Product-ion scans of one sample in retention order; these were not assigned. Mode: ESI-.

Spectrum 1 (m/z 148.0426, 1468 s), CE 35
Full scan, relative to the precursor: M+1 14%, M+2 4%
[134.0221, 100.0]
[112.9143, 69.3]
[108.0211, 63.5]
[96.9567, 75.7]
[95.9670, 66.4]

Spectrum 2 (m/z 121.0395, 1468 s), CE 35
[121.0394, 100.0]
[94.9916, 85.6]
[94.0285, 50.6]
[93.0333, 47.9]

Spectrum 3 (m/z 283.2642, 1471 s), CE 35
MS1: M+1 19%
[283.3287, 0.8]
[283.3174, 0.5]
[283.2642, 100.0]
[283.1442, 0.8]

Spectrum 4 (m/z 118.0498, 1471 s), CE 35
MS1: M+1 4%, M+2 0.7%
[118.0497, 48.3]
[74.0234, 100.0]
[73.0281, 2.8]
[72.0078, 94.4]

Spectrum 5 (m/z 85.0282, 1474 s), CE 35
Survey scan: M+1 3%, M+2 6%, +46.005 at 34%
[78.6630, 96.0]
[66.5836, 88.7]
[65.5462, 90.0]
[61.7633, 80.9]
[59.4277, 90.2]
[57.3547, 80.1]
[53.7433, 100.0]
[52.3277, 84.8]

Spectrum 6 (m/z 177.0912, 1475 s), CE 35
[163.9963, 9.2]
[163.0400, 16.0]
[161.0450, 63.9]
[134.9126, 12.8]
[125.0245, 11.6]
[119.0493, 16.3]
[117.0184, 14.7]
[108.9330, 100.0]
[99.0078, 19.3]
[90.9226, 43.5]
[87.0076, 60.7]
[85.0283, 16.3]
[71.0128, 19.9]
[61.9978, 7.7]
[52.9318, 8.4]

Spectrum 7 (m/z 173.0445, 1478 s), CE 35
[173.0450, 5.6]
[155.9462, 9.6]
[154.9591, 38.9]
[154.9464, 100.0]
[131.0814, 47.6]
[130.0862, 6.3]
[129.0545, 16.0]
[127.1121, 5.4]
[111.0803, 9.1]
[111.0436, 8.7]
[99.0436, 3.8]
[98.9543, 8.6]
[87.0077, 8.7]
[84.8910, 3.8]

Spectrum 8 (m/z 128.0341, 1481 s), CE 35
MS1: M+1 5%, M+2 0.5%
[128.0341, 100.0]
[84.0441, 0.8]
[82.0286, 2.8]
[68.9945, 1.2]
[58.9925, 1.3]

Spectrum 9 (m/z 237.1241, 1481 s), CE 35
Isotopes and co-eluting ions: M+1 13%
[237.1242, 56.6]
[193.1339, 8.2]
[166.0534, 100.0]
[79.9557, 3.7]

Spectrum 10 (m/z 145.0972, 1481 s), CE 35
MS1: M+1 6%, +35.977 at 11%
[145.0972, 100.0]
[128.0342, 11.3]
[127.0500, 3.8]
[125.0345, 0.9]
[118.0401, 0.9]
[118.0287, 0.8]
[109.0399, 1.2]
[102.0549, 19.5]
[101.0708, 9.6]
[101.0596, 3.0]
[99.0801, 1.0]
[87.0074, 2.0]
[84.0441, 1.9]
[83.0488, 2.6]
[74.9630, 0.9]
[74.0233, 2.0]
[59.0124, 1.9]
[56.9946, 4.9]

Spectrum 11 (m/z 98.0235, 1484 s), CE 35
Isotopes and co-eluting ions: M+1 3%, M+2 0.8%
[98.0235, 100.0]
[70.0286, 2.9]
[68.9944, 1.3]
[60.9919, 0.8]
[59.0126, 0.9]

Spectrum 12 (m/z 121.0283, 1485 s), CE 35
[121.0284, 100.0]
[94.9920, 10.5]
[94.0286, 5.6]
[93.0335, 9.4]
[79.9564, 3.2]
[58.9927, 2.0]

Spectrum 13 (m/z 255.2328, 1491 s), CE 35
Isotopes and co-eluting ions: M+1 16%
[255.2327, 100.0]
[166.0535, 0.6]

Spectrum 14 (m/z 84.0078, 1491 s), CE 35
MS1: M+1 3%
[76.6450, 100.0]
[75.6055, 92.6]
[70.0584, 85.5]
[50.7020, 75.1]

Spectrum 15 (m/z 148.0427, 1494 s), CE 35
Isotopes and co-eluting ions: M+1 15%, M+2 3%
[128.7798, 58.4]
[107.2828, 56.4]
[103.1461, 51.1]
[91.2666, 100.0]
[83.0247, 61.5]
[69.7794, 50.6]
[62.5352, 46.1]
[53.7276, 43.2]
[53.0497, 48.6]

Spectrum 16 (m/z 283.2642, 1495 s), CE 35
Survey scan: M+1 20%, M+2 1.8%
[283.3286, 0.8]
[283.2642, 100.0]
[283.2129, 0.8]

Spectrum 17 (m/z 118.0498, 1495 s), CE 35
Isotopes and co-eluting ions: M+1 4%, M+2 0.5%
[118.0498, 45.9]
[74.0235, 100.0]
[72.0078, 99.3]

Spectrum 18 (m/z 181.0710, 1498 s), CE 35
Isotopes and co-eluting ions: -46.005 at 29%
[181.0724, 100.0]
[164.9017, 17.7]
[101.0236, 60.0]
[89.0234, 49.9]
[71.0127, 51.9]
[59.0127, 31.7]

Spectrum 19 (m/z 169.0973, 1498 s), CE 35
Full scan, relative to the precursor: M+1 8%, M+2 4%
[169.0973, 100.0]
[140.0705, 1.1]
[128.0339, 1.8]
[125.0964, 1.5]
[82.0284, 1.4]
[71.0126, 5.9]
[68.9942, 1.0]
[68.0129, 1.9]

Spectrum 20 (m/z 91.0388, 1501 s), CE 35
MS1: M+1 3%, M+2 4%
[91.0387, 15.9]
[89.0232, 20.2]
[75.9608, 2.0]
[74.9896, 8.1]
[72.9918, 36.9]
[71.0126, 19.3]
[65.0131, 2.4]
[59.0126, 100.0]
[58.0048, 17.8]

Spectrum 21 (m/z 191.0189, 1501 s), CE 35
[111.0076, 100.0]
[87.0074, 49.8]
[85.0283, 19.5]

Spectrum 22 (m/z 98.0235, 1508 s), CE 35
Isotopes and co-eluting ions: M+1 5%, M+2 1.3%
[98.0235, 100.0]
[70.0286, 3.3]
[68.9944, 1.3]
[60.9918, 0.6]

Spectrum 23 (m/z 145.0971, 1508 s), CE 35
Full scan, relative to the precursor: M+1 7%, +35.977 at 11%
[145.0971, 100.0]
[128.0341, 11.4]
[127.0500, 4.0]
[127.0390, 0.9]
[118.0398, 1.9]
[118.0288, 1.0]
[102.0548, 18.1]
[101.0708, 6.1]
[101.0595, 3.1]
[99.0803, 1.1]
[87.0074, 1.7]
[84.0440, 3.0]
[83.0487, 1.7]
[74.9629, 1.2]
[74.0234, 3.1]
[59.0125, 1.2]
[58.0285, 0.9]
[56.9945, 4.1]

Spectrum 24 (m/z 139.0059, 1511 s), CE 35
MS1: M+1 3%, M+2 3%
[139.0059, 100.0]
[113.9347, 1.6]
[112.0398, 0.9]
[80.9640, 5.5]
[79.9561, 16.8]
[73.0282, 0.9]
[68.0129, 0.8]

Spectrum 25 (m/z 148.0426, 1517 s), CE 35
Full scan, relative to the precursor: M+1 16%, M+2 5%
[121.0285, 100.0]
[91.2637, 65.7]
[65.9973, 82.4]

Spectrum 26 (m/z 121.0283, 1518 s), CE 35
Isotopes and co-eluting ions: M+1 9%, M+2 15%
[121.0284, 100.0]
[94.9916, 7.1]
[94.0287, 7.2]
[93.0442, 2.7]
[93.0333, 8.3]
[66.0335, 2.2]
[52.9635, 1.9]

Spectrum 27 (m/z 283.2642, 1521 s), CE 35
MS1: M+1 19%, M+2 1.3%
[283.3284, 1.1]
[283.2643, 100.0]
[283.2133, 0.8]
[283.1443, 0.9]

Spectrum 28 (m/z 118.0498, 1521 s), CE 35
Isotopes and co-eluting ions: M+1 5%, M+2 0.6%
[118.0498, 44.8]
[74.0235, 100.0]
[72.0443, 2.3]
[72.0078, 93.6]

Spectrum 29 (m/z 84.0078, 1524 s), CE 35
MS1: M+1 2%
[72.1942, 100.0]
[58.3645, 90.5]

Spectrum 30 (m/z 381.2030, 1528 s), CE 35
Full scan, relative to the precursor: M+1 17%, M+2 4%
[237.1488, 2.4]
[237.1242, 100.0]
[237.0994, 3.0]
[193.1340, 5.5]
[87.0439, 16.3]

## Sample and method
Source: Saccharomyces cerevisiae
Acquired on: Thermo Q Exactive Orbitrap
Genotype: histone H3 H113N mutant
Extract: 80% methanol
Medium: yeast Synthetic Complete Medium
Material: yeast cells
Project: A pathogenic role for histone H3 copper reductase activity in a yeast model of Friedreich’s Ataxia
Accession: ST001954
